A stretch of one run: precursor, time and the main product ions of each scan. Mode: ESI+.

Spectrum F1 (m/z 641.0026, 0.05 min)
641.002 → 861
603.030 → 895
602.022 → 10000
582.012 → 1006
562.018 → 861
455.980 → 541

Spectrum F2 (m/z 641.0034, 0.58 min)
637.975 → 490
603.031 → 1231
602.023 → 10000
582.029 → 1004
518.000 → 576

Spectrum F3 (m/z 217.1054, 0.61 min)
217.104 → 746
215.130 → 10000
198.100 → 604
173.109 → 1599
158.081 → 1027
156.082 → 565
133.075 → 1221
93.057 → 708

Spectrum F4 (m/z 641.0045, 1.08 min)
637.965 → 601
617.973 → 467
603.024 → 1785
602.021 → 10000
582.021 → 531
540.002 → 939
517.992 → 443

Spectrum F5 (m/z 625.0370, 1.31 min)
623.032 → 1757
622.029 → 10000
540.006 → 1003

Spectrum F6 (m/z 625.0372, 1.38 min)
623.033 → 1755
622.029 → 10000
540.006 → 1021

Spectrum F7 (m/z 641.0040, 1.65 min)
641.010 → 792
603.021 → 2354
602.025 → 10000
582.014 → 1791
517.997 → 542

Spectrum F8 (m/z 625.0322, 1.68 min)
623.032 → 1788
622.029 → 10000
540.006 → 1011

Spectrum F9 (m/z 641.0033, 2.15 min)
641.007 → 807
603.024 → 1608
602.024 → 10000
582.016 → 753
540.009 → 550
518.009 → 855

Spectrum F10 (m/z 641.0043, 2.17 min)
641.000 → 611
637.967 → 796
622.031 → 853
603.022 → 1146
602.024 → 10000
582.004 → 726
562.003 → 503
540.018 → 573
538.006 → 579

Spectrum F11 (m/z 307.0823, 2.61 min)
307.087 → 8345
242.109 → 1117
241.109 → 5488
213.114 → 831
205.043 → 533
204.045 → 8188
186.033 → 1666
184.007 → 4253
148.050 → 5264
138.055 → 657
136.040 → 3003
125.090 → 724
125.073 → 685
124.087 → 10000
123.079 → 7046
122.071 → 583
120.045 → 3872
108.045 → 1195
96.069 → 1100
95.061 → 488
93.033 → 1398
92.049 → 1240

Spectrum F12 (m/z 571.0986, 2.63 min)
302.076 → 1500
301.074 → 10000
293.014 → 1737
279.091 → 420

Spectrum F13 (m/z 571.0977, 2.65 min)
303.072 → 466
302.076 → 1508
301.074 → 10000
293.015 → 1656

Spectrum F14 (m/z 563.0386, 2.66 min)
363.009 → 1045
345.002 → 842
311.026 → 632
295.012 → 940
294.017 → 1251
293.014 → 10000
279.091 → 662
271.033 → 726
156.012 → 1531

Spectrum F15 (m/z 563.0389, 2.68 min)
363.011 → 1121
345.002 → 898
311.027 → 517
295.011 → 1046
294.017 → 1423
293.014 → 10000
279.092 → 934
271.033 → 803
156.012 → 1252

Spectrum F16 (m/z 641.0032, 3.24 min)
622.033 → 585
603.025 → 1130
602.022 → 10000
601.934 → 585
582.009 → 1323
540.010 → 1416
517.994 → 518

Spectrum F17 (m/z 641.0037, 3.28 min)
637.970 → 589
622.032 → 992
603.025 → 1506
602.021 → 10000
582.022 → 1104
540.002 → 570
518.009 → 856

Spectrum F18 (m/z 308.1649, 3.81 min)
245.104 → 1328
218.024 → 941
173.059 → 748
156.077 → 10000
156.012 → 4133
155.069 → 544
154.062 → 917
108.045 → 3220
92.049 → 1437

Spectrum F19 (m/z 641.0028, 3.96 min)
622.031 → 586
603.029 → 644
602.023 → 3599
601.961 → 560
385.053 → 823
334.063 → 1223
333.062 → 10000

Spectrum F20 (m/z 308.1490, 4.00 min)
245.104 → 815
230.079 → 739
218.023 → 892
173.060 → 864
157.082 → 469
156.078 → 10000
156.013 → 3264
155.069 → 731
154.061 → 1060
141.053 → 433
127.052 → 599
110.058 → 495
108.045 → 4246
92.050 → 2908

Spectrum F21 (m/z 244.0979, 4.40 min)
244.098 → 10000
216.068 → 487
190.083 → 707
188.108 → 1016

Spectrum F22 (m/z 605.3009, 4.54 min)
279.194 → 1873
278.191 → 10000
233.133 → 1173

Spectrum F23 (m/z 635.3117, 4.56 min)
313.126 → 611
312.123 → 2708
279.195 → 2047
278.192 → 10000
233.132 → 1019

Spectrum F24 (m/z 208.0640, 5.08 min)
184.113 → 10000
174.987 → 588
156.080 → 545
102.971 → 911
84.961 → 925
70.980 → 1979

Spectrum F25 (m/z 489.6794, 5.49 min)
489.680 → 854
388.108 → 828
343.122 → 1129
342.119 → 10000
334.101 → 770
333.114 → 3735
329.106 → 499
328.103 → 4697
319.099 → 1306
316.086 → 508
314.087 → 2301
305.084 → 450
269.101 → 576
268.098 → 3127

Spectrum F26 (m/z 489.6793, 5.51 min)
489.680 → 756
388.108 → 762
343.121 → 1055
342.118 → 10000
334.099 → 901
333.115 → 3401
329.106 → 481
328.103 → 4758
319.099 → 1251
316.086 → 552
314.087 → 2357
305.083 → 469
269.101 → 585
268.098 → 3210

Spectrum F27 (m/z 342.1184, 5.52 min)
342.119 → 1481
335.101 → 560
334.098 → 3105
333.117 → 674
328.103 → 2311
317.093 → 469
316.089 → 2406
314.088 → 1721
298.078 → 809
286.110 → 645
269.100 → 2029
268.097 → 10000
212.106 → 1043

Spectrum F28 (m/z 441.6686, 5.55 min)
417.107 → 1943
416.102 → 8535
399.093 → 886
398.093 → 4536
388.106 → 1724
388.072 → 1880
360.075 → 950
346.097 → 926
343.121 → 1162
342.120 → 10000
334.098 → 5620
333.113 → 2449
329.103 → 970
328.103 → 5771
319.095 → 1615
316.086 → 3511
314.088 → 4221
305.083 → 914
298.078 → 1302
292.083 → 858
269.101 → 1808
268.098 → 7397

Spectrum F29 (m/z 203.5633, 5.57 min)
184.113 → 10000

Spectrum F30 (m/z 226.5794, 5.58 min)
213.112 → 2405
212.109 → 10000
184.114 → 8096
101.950 → 2180

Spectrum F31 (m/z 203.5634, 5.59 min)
185.115 → 728
184.113 → 10000
183.102 → 701
156.081 → 934
121.018 → 1195
103.006 → 1375

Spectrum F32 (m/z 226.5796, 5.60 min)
213.110 → 2275
212.107 → 10000
184.113 → 6343
139.025 → 1864

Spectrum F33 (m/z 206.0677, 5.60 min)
196.113 → 429
185.116 → 1855
184.113 → 10000
103.008 → 739
84.961 → 756
56.965 → 474

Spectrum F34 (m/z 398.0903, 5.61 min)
398.091 → 2861
388.074 → 1702
378.084 → 440
370.063 → 592
360.081 → 691
346.099 → 1255
337.123 → 606
336.120 → 2407
335.100 → 1628
334.097 → 10000
328.089 → 962
317.092 → 595
316.085 → 4968
300.091 → 430
299.077 → 493
298.076 → 2019
276.091 → 602
268.100 → 602

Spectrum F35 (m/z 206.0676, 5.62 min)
196.113 → 572
185.116 → 1104
184.113 → 10000
184.082 → 536
156.082 → 662
121.017 → 476
103.006 → 853
84.997 → 817
84.961 → 772

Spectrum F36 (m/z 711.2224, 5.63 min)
711.225 → 718
417.108 → 2695
416.103 → 10000
399.093 → 1241
398.091 → 4275

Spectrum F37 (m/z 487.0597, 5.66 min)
390.103 → 409
388.108 → 459
343.122 → 883
342.119 → 10000
334.099 → 1274
333.113 → 4355
328.102 → 4297
319.099 → 1340
316.087 → 698
314.089 → 1760
305.088 → 457
269.100 → 548
268.098 → 2690

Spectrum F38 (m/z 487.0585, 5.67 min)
487.066 → 454
467.051 → 459
408.111 → 478
390.095 → 701
388.107 → 961
378.087 → 512
351.957 → 435
343.125 → 599
342.118 → 10000
334.094 → 1261
333.318 → 483
333.116 → 3303
328.102 → 3469
319.100 → 836
316.085 → 734
314.090 → 2078
305.087 → 430
269.100 → 522
268.099 → 2130

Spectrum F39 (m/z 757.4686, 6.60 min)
757.469 → 10000
288.923 → 533

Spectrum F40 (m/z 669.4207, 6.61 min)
669.419 → 10000
622.044 → 625
184.077 → 281

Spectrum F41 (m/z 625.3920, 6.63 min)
625.392 → 403
623.032 → 2615
622.029 → 10000
558.016 → 417
540.006 → 1210
477.990 → 539

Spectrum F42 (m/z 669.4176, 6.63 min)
669.419 → 10000
622.028 → 519
184.074 → 275

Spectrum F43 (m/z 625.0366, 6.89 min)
623.032 → 1680
622.029 → 10000
540.006 → 1113
477.990 → 404

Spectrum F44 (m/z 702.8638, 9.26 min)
605.541 → 501
362.926 → 1411
265.967 → 580
226.952 → 10000
184.072 → 1766
158.966 → 2010
90.976 → 989

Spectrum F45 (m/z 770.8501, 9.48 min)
627.527 → 623
498.907 → 484
430.917 → 956
362.925 → 2546
294.937 → 736
265.962 → 830
227.957 → 554
226.952 → 10000
216.916 → 478
195.006 → 969
184.073 → 881
158.965 → 1993
129.988 → 710

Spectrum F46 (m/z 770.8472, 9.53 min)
627.535 → 565
430.910 → 1366
362.927 → 2534
294.943 → 475
265.962 → 596
226.952 → 10000
195.001 → 704
184.073 → 1678
158.966 → 1949
90.976 → 547
86.097 → 475

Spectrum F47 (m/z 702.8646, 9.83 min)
430.916 → 867
362.927 → 2026
294.937 → 820
265.963 → 435
227.954 → 443
226.951 → 10000
158.964 → 2484
129.989 → 446
90.976 → 1389

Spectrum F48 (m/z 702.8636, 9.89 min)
430.920 → 489
362.927 → 1431
294.943 → 560
265.964 → 1071
227.957 → 439
226.952 → 10000
158.963 → 2440
129.984 → 446
90.977 → 885

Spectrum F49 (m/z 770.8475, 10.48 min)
430.914 → 896
362.923 → 2081
294.938 → 500
265.964 → 1252
226.952 → 10000
158.963 → 966
90.976 → 506

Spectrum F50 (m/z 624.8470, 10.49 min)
623.032 → 1626
622.029 → 10000
558.016 → 408
540.004 → 1021

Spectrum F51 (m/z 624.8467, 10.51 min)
623.032 → 1489
622.029 → 10000
558.016 → 417
540.006 → 1054
226.952 → 480

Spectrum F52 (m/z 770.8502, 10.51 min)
498.894 → 441
430.914 → 1113
362.926 → 1917
294.940 → 1070
265.962 → 1548
227.957 → 560
226.952 → 10000
158.965 → 2278
129.988 → 817
90.975 → 423

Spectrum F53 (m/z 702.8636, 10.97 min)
430.913 → 755
362.928 → 1644
294.941 → 501
265.961 → 823
226.952 → 10000
158.965 → 2671
129.988 → 479
90.977 → 745

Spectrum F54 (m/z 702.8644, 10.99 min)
430.917 → 406
362.925 → 1453
294.939 → 461
265.965 → 584
226.952 → 10000
158.966 → 2347
129.988 → 599
90.977 → 894

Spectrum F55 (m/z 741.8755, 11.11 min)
469.922 → 1003
401.940 → 2233
362.927 → 886
333.944 → 703
294.941 → 495
266.968 → 996
265.964 → 10000
243.944 → 514
227.948 → 495
226.952 → 7344
200.954 → 1342
197.977 → 1061
158.965 → 2605
129.988 → 3125
90.980 → 794

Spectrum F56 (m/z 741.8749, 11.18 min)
469.936 → 477
401.937 → 1136
362.928 → 545
336.926 → 557
294.942 → 630
266.966 → 710
265.963 → 10000
265.923 → 471
226.952 → 8560
216.926 → 619
200.954 → 1016
197.976 → 835
158.964 → 2203
129.989 → 3503
90.977 → 795

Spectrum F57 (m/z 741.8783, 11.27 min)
469.917 → 456
430.927 → 628
401.939 → 1373
362.924 → 932
333.950 → 410
294.937 → 598
268.971 → 456
266.968 → 872
265.963 → 10000
227.954 → 421
226.953 → 7793
216.921 → 405
200.955 → 1196
197.976 → 720
158.964 → 2239
129.989 → 2671
90.977 → 932

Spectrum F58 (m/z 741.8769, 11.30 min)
469.922 → 652
430.915 → 603
401.935 → 1836
362.926 → 1059
336.930 → 418
333.948 → 837
304.966 → 456
294.935 → 684
266.966 → 456
265.963 → 10000
264.935 → 462
243.941 → 587
226.952 → 8281
200.951 → 1049
197.977 → 1168
158.967 → 1663
129.988 → 2417
90.976 → 782

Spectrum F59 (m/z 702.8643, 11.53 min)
430.916 → 453
362.926 → 1283
294.939 → 635
265.963 → 638
226.952 → 10000
158.965 → 2837
129.989 → 543
90.977 → 1087

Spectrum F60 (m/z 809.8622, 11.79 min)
469.927 → 1776
430.914 → 806
402.941 → 452
401.936 → 1997
362.929 → 1586
333.949 → 549
294.942 → 456
266.965 → 797
265.963 → 10000
226.952 → 9126
197.976 → 797
158.966 → 1727
129.988 → 1608
90.978 → 474

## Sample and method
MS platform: impact
Preparation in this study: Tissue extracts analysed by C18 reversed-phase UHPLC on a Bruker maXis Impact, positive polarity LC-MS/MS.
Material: standard mix
Run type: standard
Method: C18 RP-UHPLC positive maXis Impact
Keywords: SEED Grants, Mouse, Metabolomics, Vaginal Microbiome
